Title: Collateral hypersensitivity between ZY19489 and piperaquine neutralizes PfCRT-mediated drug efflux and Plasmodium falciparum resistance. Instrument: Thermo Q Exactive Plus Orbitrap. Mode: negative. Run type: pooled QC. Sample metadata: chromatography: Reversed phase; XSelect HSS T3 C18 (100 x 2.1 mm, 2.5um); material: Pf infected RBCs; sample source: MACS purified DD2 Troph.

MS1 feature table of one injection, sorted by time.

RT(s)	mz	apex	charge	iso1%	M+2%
1202	431.185	2.1e5	-	-	-
1202	421.156	1.6e5	-	-	-
1202	283.192	1.1e5	-	-	-
1202	424.308	7.9e4	-	-	-
1202	288.197	7.5e4	-	-	-
1202	440.266	6.6e4	-	-	-
1203	308.200	4.7e5	1	20	33
1203	400.250	9.1e4	-	-	-
1203	347.256	8.0e4	-	-	-
1203	428.245	7.8e4	-	-	-
1203	700.989	7.7e4	-	-	-
1203	267.161	7.4e4	-	-	-
1203	402.286	6.7e4	-	-	-
1204	397.272	5.0e5	-	-	-
1204	336.255	3.3e5	1	24	-
1204	414.229	1.4e5	-	-	-
1204	336.196	1.2e5	-	-	-
1204	413.232	9.5e4	-	-	-
1204	386.235	8.5e4	-	-	-
1204	377.282	8.4e4	-	-	-
1204	359.193	8.3e4	-	-	-
1204	475.282	8.0e4	-	-	-
1204	265.201	7.4e4	-	-	-
1204	489.298	6.9e4	-	-	-
1205	392.245	6.3e5	1	24	-
1205	350.234	5.0e5	-	-	-
1205	479.386	4.8e5	1	29	-
1205	372.232	3.6e5	-	-	-
1205	437.303	3.5e5	1	30	-
1205	387.243	3.4e5	-	-	-
1205	379.261	3.2e5	1	28	-
1205	357.196	2.7e5	-	-	-
1205	318.208	2.7e5	-	-	-
1205	403.274	2.1e5	-	-	-
1205	365.318	2.0e5	-	-	-
1205	373.235	1.9e5	-	-	-
1205	374.229	1.1e5	-	-	-
1205	474.371	1.0e5	-	-	-
1205	447.324	8.3e4	-	-	-
1205	411.360	7.9e4	-	-	-
1205	393.271	7.5e4	-	-	-
1205	385.344	6.9e4	-	-	-
1205	330.208	3.7e5	1	21	-
1205	383.329	3.0e5	1	22	-
1205	307.203	1.1e5	-	-	-
1205	389.240	1.0e5	-	-	-
1205	496.413	9.6e4	-	-	-
1206	414.261	1.2e5	-	-	-
1206	394.279	9.0e4	-	-	-
1206	387.324	8.9e4	-	-	-
1206	441.253	7.7e4	-	-	-
1206	359.256	5.0e5	1	19	-
1206	439.282	1.7e5	-	-	-
1206	431.401	7.4e4	-	-	-
1206	472.413	7.2e4	-	-	-
1207	252.197	3.1e5	-	-	-
1207	367.225	6.7e4	-	-	-
1208	355.261	6.1e5	1	22	-
1208	370.261	3.8e5	-	-	-
1208	288.218	3.5e5	-	-	-
1208	385.308	2.6e5	-	-	-
1208	344.224	2.4e5	-	-	-
1208	295.239	2.0e5	-	-	-
1208	359.212	1.8e5	-	-	-
1208	919.232	1.8e5	-	-	-
1208	356.281	1.7e5	-	-	-
1208	417.276	1.6e5	-	-	-
1208	403.261	1.6e5	-	-	-
1208	433.271	1.5e5	-	-	-
1208	422.340	1.4e5	-	-	-
1208	525.428	1.3e5	-	-	-
1208	429.326	1.2e5	-	-	-
1208	398.275	1.1e5	-	-	-
1208	393.350	1.0e5	-	-	-
1208	445.272	9.0e4	-	-	-
1208	298.239	8.6e4	-	-	-
1208	353.318	8.6e4	-	-	-
1208	331.240	8.2e4	-	-	-
1208	430.293	7.8e4	-	-	-
1208	440.358	7.7e4	-	-	-
1208	445.308	7.6e4	-	-	-
1208	426.287	7.4e4	-	-	-
1208	440.322	7.1e4	-	-	-
1208	405.240	7.0e4	-	-	-
1208	393.313	6.5e4	-	-	-
1208	283.239	4.1e5	1	22	-
1208	327.218	1.1e5	-	-	-
1208	464.322	9.4e4	-	-	-
1208	430.301	7.8e4	-	-	-
1209	267.216	7.7e4	-	-	-
1210	399.287	6.0e5	-	-	-
1210	335.271	4.4e5	1	21	-
1210	422.256	3.0e5	1	28	-
1210	398.211	2.8e5	1	24	31
1210	391.261	2.0e5	-	-	-
1210	386.292	1.8e5	-	-	-
1210	319.216	1.2e5	-	-	-
1210	920.235	9.1e4	-	-	-
1210	483.308	8.7e4	-	-	-
1210	459.203	7.6e4	-	-	-
1210	416.245	7.0e4	-	-	-
1210	302.234	5.6e5	1	18	-
1210	408.276	5.0e5	1	23	-
1210	250.145	3.5e5	-	-	-
1210	441.298	3.2e5	1	21	-
1210	322.203	3.0e5	1	19	-
1210	470.397	2.9e5	1	33	-
1210	484.376	2.4e5	1	32	-
1210	451.282	2.0e5	-	-	-
1210	429.334	1.8e5	-	-	-
1210	441.407	1.2e5	-	-	-
1210	345.219	8.9e4	-	-	-
1210	408.259	7.5e4	-	-	-
1210	410.303	7.3e4	-	-	-
1210	542.454	7.2e4	-	-	-
1210	293.143	6.8e4	-	-	-
1211	357.240	6.3e5	1	20	-
1211	299.190	5.1e5	1	23	36
1211	527.434	3.7e5	1	35	-
1211	327.238	1.8e5	-	-	-
1211	490.366	1.2e5	-	-	-
1211	371.234	1.2e5	-	-	-
1211	397.230	1.2e5	-	-	-
1211	326.209	1.1e5	-	-	-
1211	396.234	9.8e4	-	-	-
1211	527.444	9.4e4	-	-	-
1211	276.054	9.3e4	-	-	-
1211	434.865	7.8e4	-	-	-
1211	494.397	7.6e4	-	-	-
1211	305.049	6.9e4	-	-	-
1212	391.274	6.2e5	1	19	29
1212	355.297	5.9e5	1	23	-
1212	426.877	5.7e5	-	-	-
1212	486.899	4.1e5	-	-	-
1212	432.868	3.5e5	-	-	-
1212	492.890	2.5e5	-	-	-
1212	418.293	2.1e5	-	-	-
1212	318.905	1.8e5	-	-	-
1212	316.908	1.3e5	-	-	-
1212	466.848	1.2e5	-	-	-
1212	386.275	1.1e5	-	-	-
1212	464.851	1.1e5	-	-	-
1212	320.902	9.4e4	-	-	-
1212	329.223	9.3e4	-	-	-
1212	491.870	7.7e4	-	-	-
1212	333.196	7.4e4	-	-	-
1212	474.880	6.7e4	-	-	-
1212	548.444	1.1e5	-	-	-
1212	255.197	8.9e4	-	-	-
1212	422.311	6.7e4	-	-	-
1213	425.339	2.8e5	1	29	-
1213	635.549	2.4e5	1	47	-
1213	441.370	2.3e5	1	28	-
1213	390.249	2.3e5	-	-	-
1213	334.180	1.5e5	-	-	-
1213	477.353	6.0e5	1	24	-
1213	354.266	5.1e5	1	22	-
1213	476.357	3.1e5	-	-	-
1213	402.266	2.6e5	-	-	-
1213	406.261	2.3e5	-	-	-
1213	364.261	1.8e5	-	-	-
1213	254.249	1.8e5	-	-	-
1213	403.238	1.5e5	-	-	-
1213	440.258	1.2e5	-	-	-
1213	389.252	1.0e5	-	-	-
1213	415.355	9.0e4	-	-	-
1213	311.198	8.6e4	-	-	-
1213	416.302	8.0e4	-	-	-
1213	452.303	7.7e4	-	-	-
1213	673.529	7.5e4	-	-	-
1213	493.402	7.5e4	-	-	-
1213	400.250	7.2e4	-	-	-
1213	341.217	6.9e4	-	-	-
1213	443.277	6.6e4	-	-	-
1214	427.282	6.3e5	1	20	11
1214	515.332	2.9e5	1	22	-
1214	433.346	2.2e5	-	-	-
1214	514.336	1.4e5	-	-	-
1214	265.181	5.1e5	1	18	-
1215	262.182	5.9e5	1	19	-
1215	337.287	3.8e5	-	-	-
1215	264.164	2.3e5	-	-	-
1215	373.263	1.5e5	-	-	-
1215	448.308	1.1e5	-	-	-
1215	395.329	8.1e4	-	-	-
1215	546.428	7.0e4	-	-	-
1216	439.355	4.0e5	1	28	-
1216	451.319	3.5e5	1	31	-
1216	296.223	3.5e5	1	19	-
1216	567.439	2.2e5	-	-	-
1216	492.407	2.0e5	1	33	-
1216	513.391	1.5e5	-	-	-
1216	491.313	1.4e5	-	-	-
1216	692.523	1.3e5	-	-	-
1216	257.176	1.3e5	-	-	-
1216	371.248	1.3e5	-	-	-
1216	391.297	1.1e5	-	-	-
1216	351.206	7.8e4	-	-	-
1216	440.302	7.8e4	-	-	-
1216	333.232	7.5e4	-	-	-
